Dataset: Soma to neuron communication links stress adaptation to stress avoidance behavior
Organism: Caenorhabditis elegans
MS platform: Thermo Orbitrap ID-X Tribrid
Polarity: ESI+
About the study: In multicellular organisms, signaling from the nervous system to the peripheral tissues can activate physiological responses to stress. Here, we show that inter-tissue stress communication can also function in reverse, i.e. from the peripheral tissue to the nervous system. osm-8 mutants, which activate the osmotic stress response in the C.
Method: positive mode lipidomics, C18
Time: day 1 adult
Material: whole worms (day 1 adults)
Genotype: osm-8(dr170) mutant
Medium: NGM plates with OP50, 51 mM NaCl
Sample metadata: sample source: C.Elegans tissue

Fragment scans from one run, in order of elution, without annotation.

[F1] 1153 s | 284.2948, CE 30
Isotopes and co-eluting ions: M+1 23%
284.295 999
121.700 161
112.468 162
51.886 157

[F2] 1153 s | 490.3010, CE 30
88.112 999
76.029 187
66.270 149
59.060 327

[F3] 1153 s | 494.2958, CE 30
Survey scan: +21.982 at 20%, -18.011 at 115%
444.880 403
264.478 412
230.322 375
151.239 397
123.231 454
103.131 471
102.128 999
80.176 352
69.106 403

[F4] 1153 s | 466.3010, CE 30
301.955 434
292.206 481
209.201 532
158.983 438
88.112 999

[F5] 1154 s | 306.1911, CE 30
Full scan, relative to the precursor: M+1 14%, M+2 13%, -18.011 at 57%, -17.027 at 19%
139.278 995
128.889 999
70.587 946
64.599 904

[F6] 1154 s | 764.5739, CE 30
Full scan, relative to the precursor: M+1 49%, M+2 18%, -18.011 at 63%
588.128 60
252.623 48
107.015 52
102.128 999
88.200 58

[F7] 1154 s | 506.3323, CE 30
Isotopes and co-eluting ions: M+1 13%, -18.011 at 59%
406.490 140
310.354 166
99.044 215
88.112 999
62.912 142
54.918 153

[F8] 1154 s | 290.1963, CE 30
206.098 391
205.988 440
187.978 881
169.086 999

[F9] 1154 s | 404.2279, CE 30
245.033 156
88.112 999
87.122 159
67.040 154

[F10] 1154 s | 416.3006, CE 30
287.516 260
189.417 264
165.442 260
102.128 589
88.112 999
59.060 311

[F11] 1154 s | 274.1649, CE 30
183.688 753
141.146 728
140.622 656
101.060 999
97.448 782
88.781 723
81.315 765
54.849 749
50.387 622

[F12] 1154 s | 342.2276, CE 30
332.064 255
238.736 307
88.112 999
84.359 254
74.318 258

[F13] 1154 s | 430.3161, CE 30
416.536 240
194.259 204
102.128 340
88.112 999
71.313 167
57.469 184
57.027 211
53.278 201
50.360 166

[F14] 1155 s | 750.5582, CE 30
597.977 27
279.288 26
164.395 27
154.781 28
88.112 999
84.654 28
82.178 29

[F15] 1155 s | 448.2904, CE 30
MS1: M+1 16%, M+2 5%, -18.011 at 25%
209.273 133
129.552 127
102.128 133
88.112 999
60.858 120
59.779 122
59.060 254
57.535 104
50.849 110

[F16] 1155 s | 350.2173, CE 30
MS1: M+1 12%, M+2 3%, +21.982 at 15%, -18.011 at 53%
157.056 892
80.870 999
59.930 824
51.955 822

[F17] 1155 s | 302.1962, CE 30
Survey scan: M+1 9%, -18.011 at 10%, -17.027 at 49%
157.961 999
108.517 940
102.093 899
89.695 912
71.629 933

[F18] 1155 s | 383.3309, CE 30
383.329 999
260.740 151
218.260 149
95.419 137
72.280 179
65.109 175
53.427 169

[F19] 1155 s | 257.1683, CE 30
257.168 999
175.091 148
138.879 131

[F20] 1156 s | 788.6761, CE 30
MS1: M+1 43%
535.307 810
532.462 705
414.272 849
184.074 999
122.836 666

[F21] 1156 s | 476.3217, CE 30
454.052 347
88.112 999
74.096 349
67.887 356
62.078 349
59.060 626

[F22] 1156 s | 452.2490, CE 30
239.149 999
220.145 414
133.087 592
89.060 988

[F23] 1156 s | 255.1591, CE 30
132.541 999
129.917 856
102.111 927
97.372 982
84.959 905
81.477 845
71.448 919
53.582 888

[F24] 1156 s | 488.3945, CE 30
228.765 205
126.553 235
88.112 999
70.098 204
68.727 195
57.358 196

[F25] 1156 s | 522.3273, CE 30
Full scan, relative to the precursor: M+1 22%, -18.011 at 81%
335.314 400
280.423 317
252.910 331
102.671 323
88.112 999
63.232 316
60.794 382
58.875 341

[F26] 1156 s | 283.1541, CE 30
253.952 937
141.218 958
101.795 999

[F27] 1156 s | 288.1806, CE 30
227.201 284
106.086 999
88.076 461

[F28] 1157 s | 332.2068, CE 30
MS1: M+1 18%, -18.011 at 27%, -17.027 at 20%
308.159 724
113.387 865
88.112 999
83.210 687
68.283 702
67.488 696

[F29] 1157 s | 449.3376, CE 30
309.141 175
88.112 637
63.935 182
59.060 999

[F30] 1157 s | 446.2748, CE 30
331.832 197
273.193 150
102.128 369
88.112 999

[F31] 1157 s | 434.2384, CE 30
270.872 172
149.024 240
136.915 183
88.112 999

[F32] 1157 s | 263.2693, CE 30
258.575 138
234.513 137
206.795 155
187.504 139
146.155 272
134.687 131
132.138 999
119.374 136
74.726 147
61.386 160
58.633 155

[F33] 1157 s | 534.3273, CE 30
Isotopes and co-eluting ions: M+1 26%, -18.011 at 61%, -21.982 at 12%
383.460 374
221.011 403
215.114 389
113.059 413
88.112 999
59.060 400

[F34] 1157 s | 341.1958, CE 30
323.391 815
88.113 999
76.030 925
51.015 766

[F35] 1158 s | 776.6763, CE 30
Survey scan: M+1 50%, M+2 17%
184.073 999
170.756 782
133.087 964
99.295 687
99.000 747
86.412 665
83.863 722
81.817 734

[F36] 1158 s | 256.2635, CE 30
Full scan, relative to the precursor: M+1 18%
256.263 999
153.425 121

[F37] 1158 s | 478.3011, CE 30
88.112 999

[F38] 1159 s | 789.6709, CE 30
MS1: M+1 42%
184.074 999
120.541 381
96.916 382

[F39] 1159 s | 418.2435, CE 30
137.096 171
118.998 208
102.128 265
88.112 999

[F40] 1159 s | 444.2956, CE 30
313.207 209
172.096 230
102.127 429
88.112 999

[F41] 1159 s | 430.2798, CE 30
176.871 150
127.072 161
102.128 190
88.112 999

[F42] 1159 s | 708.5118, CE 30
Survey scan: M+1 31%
663.457 375
607.393 724
551.329 999
496.278 173
495.267 749
302.713 147
88.112 327

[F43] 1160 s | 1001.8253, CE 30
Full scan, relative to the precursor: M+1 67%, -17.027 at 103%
282.278 999
268.656 583
153.391 521
144.479 581
131.316 481
120.391 470

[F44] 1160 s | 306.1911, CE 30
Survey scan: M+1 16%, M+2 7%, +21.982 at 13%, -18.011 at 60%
301.033 978
192.228 999
83.257 943
64.360 889

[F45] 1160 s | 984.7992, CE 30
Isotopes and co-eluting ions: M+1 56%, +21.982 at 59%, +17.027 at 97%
605.544 326
605.431 65
577.520 210
310.310 648
282.279 999
129.040 54

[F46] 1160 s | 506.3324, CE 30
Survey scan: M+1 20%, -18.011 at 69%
278.751 184
278.713 252
178.154 197
88.112 999

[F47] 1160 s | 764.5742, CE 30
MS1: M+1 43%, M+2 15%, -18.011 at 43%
549.824 54
206.571 47
117.165 53
102.128 999

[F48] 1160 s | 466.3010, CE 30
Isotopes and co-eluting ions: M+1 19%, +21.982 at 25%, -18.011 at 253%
370.326 455
332.059 519
199.782 430
88.112 999
71.986 402

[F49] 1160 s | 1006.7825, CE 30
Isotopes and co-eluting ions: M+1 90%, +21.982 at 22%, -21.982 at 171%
673.756 451
627.527 590
605.544 729
599.504 999
496.866 457
480.223 487
430.273 798
402.240 865
220.210 452
120.967 782

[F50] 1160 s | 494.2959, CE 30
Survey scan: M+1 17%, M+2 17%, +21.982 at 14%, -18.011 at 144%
195.862 601
162.817 580
110.024 564
102.128 999
69.016 522

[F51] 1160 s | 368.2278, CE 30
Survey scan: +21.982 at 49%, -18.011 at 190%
314.563 971
180.635 901
107.383 923
96.770 990
90.488 999
79.011 898
60.707 991
54.123 962
50.380 936

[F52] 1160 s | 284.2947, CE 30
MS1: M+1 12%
284.294 999
214.889 216
132.595 198
112.968 203
95.370 208
79.655 224

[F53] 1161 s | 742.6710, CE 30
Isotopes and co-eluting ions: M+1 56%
128.938 864
128.851 999
103.032 887
79.156 902

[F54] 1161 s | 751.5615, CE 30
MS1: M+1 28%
283.309 52
112.157 62
89.115 123
88.112 999
81.438 51

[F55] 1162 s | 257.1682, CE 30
257.268 228
257.168 999

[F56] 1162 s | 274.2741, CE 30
274.273 999
154.844 167
147.837 168
97.066 166
57.080 155

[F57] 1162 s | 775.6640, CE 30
702.160 999
184.073 875
167.073 900
122.419 788

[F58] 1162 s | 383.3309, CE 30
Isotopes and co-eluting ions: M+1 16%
383.332 999
95.085 276
93.621 189
88.112 237
60.622 163
52.758 154
50.631 154

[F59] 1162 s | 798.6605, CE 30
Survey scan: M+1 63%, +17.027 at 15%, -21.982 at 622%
533.454 632
478.103 555
285.884 527
184.073 791
102.128 999

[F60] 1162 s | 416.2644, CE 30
137.093 281
129.071 237
102.127 302
88.112 999

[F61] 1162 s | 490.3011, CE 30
425.076 156
88.112 999
78.622 191
74.097 183
54.459 168

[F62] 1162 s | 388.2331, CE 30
254.059 131
89.781 119
88.112 999
73.661 112
72.794 132
59.060 191
50.188 121

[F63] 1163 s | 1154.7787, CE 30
806.044 627
394.269 566
133.065 999
130.799 531

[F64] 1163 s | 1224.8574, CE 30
708.373 806
508.978 999
283.216 705
144.740 714

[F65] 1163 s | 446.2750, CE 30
244.219 150
102.127 262
101.595 186
88.112 999

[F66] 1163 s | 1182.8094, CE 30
905.027 883
235.923 749
133.065 999

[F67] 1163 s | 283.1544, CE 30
264.982 747
263.282 827
152.200 999

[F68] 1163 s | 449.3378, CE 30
222.159 120
88.112 470
59.060 999

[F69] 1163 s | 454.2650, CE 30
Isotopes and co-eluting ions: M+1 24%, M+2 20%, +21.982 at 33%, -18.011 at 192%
404.069 499
312.694 697
113.955 505
88.112 999

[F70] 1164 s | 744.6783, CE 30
696.670 999
489.145 870
104.075 926

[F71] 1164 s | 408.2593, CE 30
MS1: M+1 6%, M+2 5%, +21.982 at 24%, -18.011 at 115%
165.421 920
147.603 991
122.154 934
116.608 858
88.111 999
77.898 754
73.274 934

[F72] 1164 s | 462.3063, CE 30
184.988 255
121.882 256
102.127 621
88.112 999
76.034 262
59.060 434

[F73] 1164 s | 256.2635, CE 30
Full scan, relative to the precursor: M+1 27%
256.263 999
217.258 97
170.010 92
168.987 101
126.070 118
112.146 94

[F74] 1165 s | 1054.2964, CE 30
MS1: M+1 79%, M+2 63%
703.267 696
692.825 698
522.204 723
355.068 999
332.127 721
281.050 768
169.800 761
133.110 689

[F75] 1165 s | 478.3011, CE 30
88.112 999

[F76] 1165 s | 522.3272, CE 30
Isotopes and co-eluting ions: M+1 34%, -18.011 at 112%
472.900 310
314.168 332
102.128 576
88.112 999

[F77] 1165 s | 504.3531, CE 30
206.785 190
102.127 357
88.112 999
59.060 220

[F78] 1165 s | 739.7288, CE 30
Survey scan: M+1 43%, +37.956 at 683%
693.335 999
477.043 881
197.081 939
171.189 845
144.879 907
124.928 925

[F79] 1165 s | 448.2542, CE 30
102.128 117
88.112 999
68.935 92
59.060 149

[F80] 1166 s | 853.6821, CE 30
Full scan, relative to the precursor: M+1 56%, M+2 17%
519.205 999
215.283 846
148.004 984
124.560 806
108.796 906

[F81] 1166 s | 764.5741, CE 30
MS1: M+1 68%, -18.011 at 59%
160.159 40
130.731 40
117.320 40
102.128 999
97.273 38
95.249 41

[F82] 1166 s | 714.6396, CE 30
411.968 341
364.658 314
198.084 564
197.081 999
168.998 318

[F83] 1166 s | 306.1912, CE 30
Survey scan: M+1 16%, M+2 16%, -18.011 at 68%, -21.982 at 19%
200.226 999
103.320 851
60.808 795

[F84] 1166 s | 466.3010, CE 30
338.662 690
238.425 773
88.112 999
72.314 643
66.199 719

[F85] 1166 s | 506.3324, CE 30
212.642 148
147.502 160
133.215 151
109.467 131
104.510 172
101.933 161
92.006 141
88.112 999
56.279 143

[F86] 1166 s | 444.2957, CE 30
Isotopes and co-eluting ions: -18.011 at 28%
288.337 292
114.142 255
102.127 621
88.112 999
52.929 264

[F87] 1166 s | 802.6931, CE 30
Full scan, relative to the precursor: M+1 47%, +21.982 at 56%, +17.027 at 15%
307.025 787
184.073 999
120.060 871
102.128 926

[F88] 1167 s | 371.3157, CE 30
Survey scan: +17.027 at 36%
338.519 377
129.055 999
91.362 290
90.534 328
88.112 752
69.530 351
53.954 310

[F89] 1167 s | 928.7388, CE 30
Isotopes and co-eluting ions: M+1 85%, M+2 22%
435.654 934
154.783 999
123.580 941

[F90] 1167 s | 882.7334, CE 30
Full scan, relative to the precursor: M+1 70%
797.241 717
741.672 999
671.624 830
184.071 777
158.051 695

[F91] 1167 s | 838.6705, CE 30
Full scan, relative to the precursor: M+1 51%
203.180 185
197.081 999
135.117 217
104.047 190
